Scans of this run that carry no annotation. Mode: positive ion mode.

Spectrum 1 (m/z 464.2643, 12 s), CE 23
Dominant: 83.9643	272.2472	298.9396	454.8215

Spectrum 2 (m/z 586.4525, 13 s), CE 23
Dominant: 62.8893	304.1444	325.1286	461.0627	481.0038	546.4026	560.5753

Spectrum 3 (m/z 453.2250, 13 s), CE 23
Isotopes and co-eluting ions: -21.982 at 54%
Minor: 61.9619	90.8618	93.9384	128.9585	290.1821	314.3603	345.7213
Major: 202.0892
Dominant: 228.9656	453.2242

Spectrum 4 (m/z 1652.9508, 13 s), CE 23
Major: 164.0998	181.0476
Dominant: 151.1383	171.8553	229.9866	610.3649	1153.3859	1430.2969	1595.7880

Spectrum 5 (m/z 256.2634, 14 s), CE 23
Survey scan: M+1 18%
Trace: 228.9702
Dominant: 256.2633

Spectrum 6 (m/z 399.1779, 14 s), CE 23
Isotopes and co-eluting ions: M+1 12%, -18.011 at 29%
Trace: 58.0672	121.9626	129.8999	245.1291	355.6874
Dominant: 399.1777

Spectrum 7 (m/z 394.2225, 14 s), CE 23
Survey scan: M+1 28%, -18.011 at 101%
Minor: 51.0609	67.9840	83.8827	203.0816
Dominant: 202.0776

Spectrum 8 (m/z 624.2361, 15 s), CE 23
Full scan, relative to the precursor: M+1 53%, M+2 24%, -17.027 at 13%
Minor: 69.0824	171.9964	180.9995	184.8049	195.7785	343.9031	467.7870
Dominant: 202.0776

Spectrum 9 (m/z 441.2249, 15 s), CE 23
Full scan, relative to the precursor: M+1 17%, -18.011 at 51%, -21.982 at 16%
Trace: 71.0422	209.9230	224.2202	228.9697
Minor: 202.0781
Dominant: 441.2246

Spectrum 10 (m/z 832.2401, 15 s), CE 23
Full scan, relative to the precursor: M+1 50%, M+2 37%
Trace: 107.9931	341.0191	732.8138
Minor: 221.0851	228.9668	281.0518	299.0623	429.0888
Major: 202.0777
Dominant: 355.0705

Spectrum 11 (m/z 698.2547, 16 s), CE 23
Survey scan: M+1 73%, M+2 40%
Minor: 136.0108	221.0850	228.9705	347.0644	371.9809	422.8811	597.5552	649.1877	658.6869
Dominant: 202.0774

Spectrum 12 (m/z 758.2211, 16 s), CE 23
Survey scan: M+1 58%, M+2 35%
Minor: 221.0849	239.0957
Major: 202.0779	281.0513	355.0705	359.0279	415.0363	429.0893	503.1071
Dominant: 299.0616

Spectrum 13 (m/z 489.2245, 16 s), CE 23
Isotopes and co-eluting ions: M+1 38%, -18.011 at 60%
Trace: 56.0755	56.9706	73.9916	116.9737	228.9697	407.1870
Minor: 202.0783
Dominant: 489.2260

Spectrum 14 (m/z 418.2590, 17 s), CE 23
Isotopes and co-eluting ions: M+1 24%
Dominant: 53.0632	96.9258	104.0243	120.9351	133.8411	154.9868	228.9636	403.1426

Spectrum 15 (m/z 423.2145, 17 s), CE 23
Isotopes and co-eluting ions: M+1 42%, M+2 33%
Trace: 60.0650	65.0151	137.8337	203.1807	228.9663	257.3103	287.9996	408.0143
Dominant: 423.2133

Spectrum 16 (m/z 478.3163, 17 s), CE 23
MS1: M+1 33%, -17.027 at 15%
Dominant: 65.0636	162.9633	177.9334	256.9247	298.2867	378.1865	401.8304	476.1750

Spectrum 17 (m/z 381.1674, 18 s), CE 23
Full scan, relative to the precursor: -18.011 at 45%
Trace: 88.9782	141.8184	215.1532
Dominant: 381.1674

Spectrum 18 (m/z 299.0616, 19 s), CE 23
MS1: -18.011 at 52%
Major: 56.9420	79.9472	85.0522
Dominant: 84.9770	155.8372	225.1282	228.9683	231.1530	284.0281	299.0618

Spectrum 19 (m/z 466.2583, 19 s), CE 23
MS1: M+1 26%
Minor: 56.5387	57.4152
Major: 72.8720	99.4519	456.4837
Dominant: 228.9603

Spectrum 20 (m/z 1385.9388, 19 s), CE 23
Dominant: 166.9051	213.0878	242.9204	289.7693	322.7657	501.6858	585.2422	676.2831	915.9891	1153.8411

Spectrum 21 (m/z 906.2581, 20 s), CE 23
Dominant: 95.0465	107.9670	151.9262	179.1668	255.8628	826.6517

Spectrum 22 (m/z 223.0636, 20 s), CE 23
Minor: 55.0266	132.9393	166.1893	168.9779	172.9659	181.2294
Major: 202.0894
Dominant: 223.0638

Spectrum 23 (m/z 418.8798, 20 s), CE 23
Dominant: 55.0454	131.0033	207.9018	289.9225	322.8390	327.3290	354.7908

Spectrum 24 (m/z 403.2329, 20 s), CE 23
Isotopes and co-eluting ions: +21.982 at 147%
Major: 50.0371	66.9585	95.0088	111.9309	146.9137	318.9627	388.8401
Dominant: 202.0893

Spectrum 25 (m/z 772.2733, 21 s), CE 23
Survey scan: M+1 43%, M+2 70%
Dominant: 179.1930	187.9175	221.0846	239.0957

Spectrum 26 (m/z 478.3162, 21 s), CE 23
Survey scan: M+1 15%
Major: 55.8243	58.3728	66.2782	69.7286	72.0437	83.5380	401.3276
Dominant: 217.4919	228.9673

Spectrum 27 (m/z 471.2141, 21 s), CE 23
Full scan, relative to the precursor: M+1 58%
Minor: 110.1365	129.8739	180.0169	185.8710	340.9446	405.7232
Dominant: 471.2127

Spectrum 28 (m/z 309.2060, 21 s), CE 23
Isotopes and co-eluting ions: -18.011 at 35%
Minor: 81.8957	131.0399	188.1512	233.9032	259.9152	276.8563
Dominant: 228.9663

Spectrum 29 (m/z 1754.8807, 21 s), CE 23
Dominant: 262.2399	351.0854	606.3364	753.3449	1284.6244	1732.3237

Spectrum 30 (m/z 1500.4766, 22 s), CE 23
Dominant: 152.7842	186.8120	216.0293	452.3618	497.5378	587.6464	624.3630	995.3518	1120.4423

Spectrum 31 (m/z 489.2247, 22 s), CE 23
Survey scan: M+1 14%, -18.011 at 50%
Major: 78.0111	109.0679	158.1403	170.8654	175.0274	250.1021
Dominant: 228.9674

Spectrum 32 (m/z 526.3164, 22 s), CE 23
Major: 72.7649	75.1105	87.7397	110.7120	139.4513	299.7104	353.6069
Dominant: 228.9696

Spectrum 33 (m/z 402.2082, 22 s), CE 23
Dominant: 54.9243	94.0939	135.8405	140.9834	146.1610

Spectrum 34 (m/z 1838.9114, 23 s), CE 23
Major: 228.9631	359.8114	368.0680	1146.6859
Dominant: 202.0892

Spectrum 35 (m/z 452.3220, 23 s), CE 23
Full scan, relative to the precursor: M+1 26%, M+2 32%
Minor: 79.1087	185.0219	315.0663
Dominant: 228.9689

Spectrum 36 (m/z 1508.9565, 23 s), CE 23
Minor: 158.5324	168.7402	168.8274	284.9325	347.8469	410.5328	527.2861
Dominant: 228.9659

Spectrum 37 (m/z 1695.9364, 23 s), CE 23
Dominant: 452.9016	536.0692	1411.4698

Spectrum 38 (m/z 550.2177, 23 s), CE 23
Dominant: 69.9495	136.1008	174.8565	208.7594	235.2228	399.8685

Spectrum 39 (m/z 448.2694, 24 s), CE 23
Dominant: 66.0429	72.8888	91.0149	99.0694	207.2421	215.1288	273.7058	322.2424

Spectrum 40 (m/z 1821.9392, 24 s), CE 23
Minor: 256.1677	291.2340	406.3581	661.0865	735.3439	755.3301	1045.4464	1457.3849
Major: 202.0892
Dominant: 228.9663

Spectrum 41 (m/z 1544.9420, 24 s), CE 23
Major: 193.3579	226.6476	265.5033	268.0171	391.6742	401.5663	408.1878	418.7299
Dominant: 202.0893	1322.0984

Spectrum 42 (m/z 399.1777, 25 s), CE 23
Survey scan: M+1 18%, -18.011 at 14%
Trace: 62.9264	165.1281
Minor: 228.9663
Dominant: 399.1775

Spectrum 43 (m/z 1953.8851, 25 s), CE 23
Major: 236.4540	663.6267	967.4850	1036.8792	1142.8638	1185.7084	1389.0127	1632.1573
Dominant: 202.0892	228.9715

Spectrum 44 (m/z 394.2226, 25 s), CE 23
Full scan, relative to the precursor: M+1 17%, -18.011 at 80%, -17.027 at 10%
Major: 101.0235	124.9338	161.8626	225.0503	322.3970
Dominant: 202.0893

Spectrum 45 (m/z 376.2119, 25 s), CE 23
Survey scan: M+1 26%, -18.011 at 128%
Major: 233.0255
Dominant: 54.9346	88.9781	259.7469	272.8680

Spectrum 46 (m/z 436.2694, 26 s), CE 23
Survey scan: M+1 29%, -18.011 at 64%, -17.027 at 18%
Major: 58.9912	88.0460	88.9748	103.9787	162.8551	238.2980	252.8017
Dominant: 88.9782	228.9625

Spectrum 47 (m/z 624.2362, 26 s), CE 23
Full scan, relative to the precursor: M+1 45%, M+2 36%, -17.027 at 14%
Major: 73.0036	209.2296	408.4051	489.8062
Dominant: 145.8242	211.7974	228.9679	320.7285

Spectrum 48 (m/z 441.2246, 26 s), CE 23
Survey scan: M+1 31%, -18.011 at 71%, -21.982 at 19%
Trace: 90.0620	228.9631	343.8227	360.0981
Dominant: 441.2247

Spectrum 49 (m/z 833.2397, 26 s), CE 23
Major: 157.1668	193.1179	261.0743	286.0974	488.7161	695.5945
Dominant: 202.0892	355.0703	356.0705	357.0654

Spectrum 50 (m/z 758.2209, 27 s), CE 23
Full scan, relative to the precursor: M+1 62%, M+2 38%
Minor: 239.0953	341.0185
Major: 221.0841	281.0509	355.0692	359.0285	415.0368	429.0885	503.1071
Dominant: 299.0615

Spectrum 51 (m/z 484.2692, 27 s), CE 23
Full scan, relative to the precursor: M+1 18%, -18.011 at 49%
Minor: 67.0828	107.8940	157.1678	260.7857	358.0269	471.1151
Major: 228.9614
Dominant: 484.2751

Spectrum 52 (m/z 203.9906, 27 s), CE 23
Minor: 69.0621	70.0050
Dominant: 203.9908

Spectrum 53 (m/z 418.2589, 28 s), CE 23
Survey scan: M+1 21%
Dominant: 51.0808	56.9310	60.0638	73.9890	121.0463	136.0682	169.1503	228.9634	234.8271	379.3590

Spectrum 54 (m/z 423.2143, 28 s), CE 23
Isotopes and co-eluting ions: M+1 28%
Trace: 91.0739	271.3001
Minor: 202.0894
Dominant: 423.2145

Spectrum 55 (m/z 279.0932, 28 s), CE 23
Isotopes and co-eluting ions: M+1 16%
Trace: 142.0034	169.7944	232.8809
Dominant: 279.0930

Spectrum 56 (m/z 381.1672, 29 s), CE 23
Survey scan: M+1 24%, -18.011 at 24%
Trace: 124.0420	139.9639	175.0843
Minor: 202.0659
Dominant: 381.1671

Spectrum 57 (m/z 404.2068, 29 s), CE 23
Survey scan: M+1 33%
Major: 55.0038	96.0043	99.9346	102.9290	104.8654	131.8305	260.8482	329.0989
Dominant: 228.9664

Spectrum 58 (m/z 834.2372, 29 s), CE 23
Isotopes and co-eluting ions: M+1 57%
Major: 110.9717	169.8917	174.0894	360.0240	631.7881
Dominant: 357.0685

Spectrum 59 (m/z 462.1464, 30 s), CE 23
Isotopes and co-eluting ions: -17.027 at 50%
Minor: 56.0044	70.0172	130.8273	139.8243	145.8204	288.3404
Dominant: 202.0777

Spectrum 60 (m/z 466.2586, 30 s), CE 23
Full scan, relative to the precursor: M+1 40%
Minor: 77.0884	202.2100	203.0808	274.2474	424.3315
Dominant: 202.0776

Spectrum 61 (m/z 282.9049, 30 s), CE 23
Minor: 57.9868	205.1334	211.8095	223.8447
Dominant: 202.0779

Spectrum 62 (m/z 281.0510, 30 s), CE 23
Minor: 90.0335	104.9231	109.0545
Major: 281.0511
Dominant: 202.0778

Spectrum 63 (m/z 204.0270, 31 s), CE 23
Minor: 112.9121	167.8876
Dominant: 202.0780	204.0268

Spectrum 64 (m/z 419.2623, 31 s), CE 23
Minor: 61.4036	246.6779
Dominant: 202.0772

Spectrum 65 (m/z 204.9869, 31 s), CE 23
Minor: 88.9783	162.8066
Dominant: 202.0777	204.9871

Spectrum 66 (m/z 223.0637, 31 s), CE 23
Minor: 66.0217	184.1001
Dominant: 202.0777	223.0638

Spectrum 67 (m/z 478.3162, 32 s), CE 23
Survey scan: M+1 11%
Minor: 143.8976	210.1335	300.1620	300.2818	343.0463
Dominant: 202.0780	228.9656

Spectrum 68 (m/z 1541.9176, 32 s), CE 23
Minor: 203.0835	356.3051	454.8866	476.6516	1005.2461
Major: 285.8997
Dominant: 202.0782

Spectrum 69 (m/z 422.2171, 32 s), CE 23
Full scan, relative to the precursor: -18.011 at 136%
Minor: 66.7081	69.5177	79.6707	92.5885	110.2973	130.3936	149.7779	228.9643
Dominant: 202.0777

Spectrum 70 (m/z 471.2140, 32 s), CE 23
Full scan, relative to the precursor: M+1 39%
Minor: 66.8994	134.0479	208.9305	262.9962	292.0294
Major: 228.9670
Dominant: 202.0777	471.2137

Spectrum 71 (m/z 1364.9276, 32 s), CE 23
Minor: 158.9472	190.9612	392.4376	455.0435	543.2277	667.5817	779.4539	1126.5682
Dominant: 202.0779

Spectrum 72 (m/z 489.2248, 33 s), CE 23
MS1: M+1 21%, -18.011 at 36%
Trace: 56.0565	67.9548	68.8946	103.0528	246.0055
Dominant: 489.2253

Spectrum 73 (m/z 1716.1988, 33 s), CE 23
Dominant: 273.3530	275.1087	395.1168	440.4397	877.3627	929.7188	1247.8649	1328.7726	1464.5463	1617.2562

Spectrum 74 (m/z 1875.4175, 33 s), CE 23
Major: 412.2807
Dominant: 225.8971	228.9653	272.7413	392.6635	1110.1776

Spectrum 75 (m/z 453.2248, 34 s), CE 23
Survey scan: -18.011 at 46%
Minor: 56.0311	60.9597	73.0129	88.9784	182.7773
Major: 228.9624
Dominant: 453.2248

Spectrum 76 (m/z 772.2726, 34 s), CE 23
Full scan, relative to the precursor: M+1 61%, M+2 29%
Major: 221.0861	717.7323
Dominant: 96.8891	201.0695	275.9256	341.3143	369.1236	371.2686	692.2391

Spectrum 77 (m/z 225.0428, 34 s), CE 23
Minor: 65.8961	87.0192	128.9769
Dominant: 225.0428

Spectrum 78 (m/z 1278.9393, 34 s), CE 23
Major: 299.3564	415.9044	633.0198	643.7512
Dominant: 179.1803	228.9643	268.1643	958.5749

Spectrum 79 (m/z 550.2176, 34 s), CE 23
Dominant: 65.1667	73.3022	84.7756	88.7404	119.4107	124.1991	126.5962	361.6983	388.7943	465.4395

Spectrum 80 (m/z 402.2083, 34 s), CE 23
Major: 142.0545	274.0653
Dominant: 88.9782	106.0748

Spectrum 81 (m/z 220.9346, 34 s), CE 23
Minor: 213.1613
Major: 201.8039
Dominant: 90.9768

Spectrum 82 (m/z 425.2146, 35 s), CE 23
Minor: 51.0787	88.0269	90.0633	281.1090
Major: 228.9615
Dominant: 425.2151

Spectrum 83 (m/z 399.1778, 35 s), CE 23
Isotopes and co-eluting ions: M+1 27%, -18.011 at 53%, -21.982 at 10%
Trace: 93.1213	124.1565	156.8539	178.9482	221.8182	224.2655	278.9848
Dominant: 399.1775

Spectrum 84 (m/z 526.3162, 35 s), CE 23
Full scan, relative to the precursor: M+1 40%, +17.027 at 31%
Major: 74.0613	167.8387	167.8480	242.1012
Dominant: 228.9686

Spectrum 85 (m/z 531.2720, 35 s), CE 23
Minor: 82.0431	91.8803	136.0697	142.8715	185.8103	192.2481	376.2739	403.1054
Major: 202.0893
Dominant: 531.2709

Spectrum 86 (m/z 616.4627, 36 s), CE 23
Dominant: 69.8860	84.1117	174.8104	228.9634	270.2170	304.7499	488.4090	522.5894	559.9816	562.3323

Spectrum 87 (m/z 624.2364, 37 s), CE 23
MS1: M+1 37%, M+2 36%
Major: 67.9285	73.9324	149.0179	149.1865	168.9303	209.0725	304.9395	310.9501	453.6530
Dominant: 202.0894

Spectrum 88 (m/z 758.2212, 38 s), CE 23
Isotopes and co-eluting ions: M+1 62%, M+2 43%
Minor: 149.0452	221.0846	239.0957
Major: 281.0511	355.0696	359.0279	415.0369	429.0883
Dominant: 299.0615	503.1070

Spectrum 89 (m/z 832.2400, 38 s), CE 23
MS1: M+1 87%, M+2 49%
Trace: 87.0027	359.0285
Minor: 202.0892	221.0847	228.9670	281.0504	415.0376	429.0872
Major: 299.0618
Dominant: 355.0697

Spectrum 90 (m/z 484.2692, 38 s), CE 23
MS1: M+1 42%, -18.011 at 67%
Minor: 60.0779	101.9627	279.1784
Dominant: 484.2756

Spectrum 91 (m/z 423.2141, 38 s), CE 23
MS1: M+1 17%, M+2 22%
Trace: 64.0199	131.9530	163.1796	203.0407	208.1776	228.9639	310.8555	326.9484	338.1908
Dominant: 423.2137

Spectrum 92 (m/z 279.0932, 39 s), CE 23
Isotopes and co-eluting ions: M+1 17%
Trace: 65.9890	66.9264	82.9545	89.9189	202.0660	251.2592
Dominant: 279.0931

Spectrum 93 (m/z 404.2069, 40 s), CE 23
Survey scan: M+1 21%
Major: 54.9463	84.9501	249.2696	366.0874
Dominant: 88.9783	371.0944

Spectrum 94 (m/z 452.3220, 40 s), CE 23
Dominant: 54.9380	67.0662	88.8689	88.9783	270.1052

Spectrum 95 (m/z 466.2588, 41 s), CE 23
Major: 52.1204	54.4406	65.5395	119.3923	119.6740	136.8146	270.3412	280.4537	291.2459
Dominant: 202.0893

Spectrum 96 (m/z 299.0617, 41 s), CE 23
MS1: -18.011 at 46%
Major: 70.0895	103.9097	113.0959	225.1277
Dominant: 228.9637

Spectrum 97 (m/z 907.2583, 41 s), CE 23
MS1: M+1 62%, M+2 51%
Major: 175.0007	228.9697	320.9456	694.3654
Dominant: 202.0892	429.0881	430.0915

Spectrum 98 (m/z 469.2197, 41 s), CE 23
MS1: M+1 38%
Minor: 112.9815	293.6771
Major: 202.0895
Dominant: 469.2170

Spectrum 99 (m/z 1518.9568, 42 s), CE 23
Major: 154.0614	155.7939	169.7325	170.7207	187.1856	225.9410	787.5410
Dominant: 202.0893	436.6111	1434.5288

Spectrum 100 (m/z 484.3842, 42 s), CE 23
Minor: 81.8847	156.1662	278.0050	460.8862
Major: 202.0893
Dominant: 228.9679

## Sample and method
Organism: Homo sapiens
Instrument: Thermo Orbitrap Exploris 240
Preparation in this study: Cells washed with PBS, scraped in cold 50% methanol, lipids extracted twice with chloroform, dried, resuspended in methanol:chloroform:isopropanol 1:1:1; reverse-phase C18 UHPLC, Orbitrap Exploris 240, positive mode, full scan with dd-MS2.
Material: cultured fibroblast cells
Treatment: HCMV infection (TB40/E-GFP)
Strain: HFF-hTERT fibroblasts
Time: 24 hours post infection
This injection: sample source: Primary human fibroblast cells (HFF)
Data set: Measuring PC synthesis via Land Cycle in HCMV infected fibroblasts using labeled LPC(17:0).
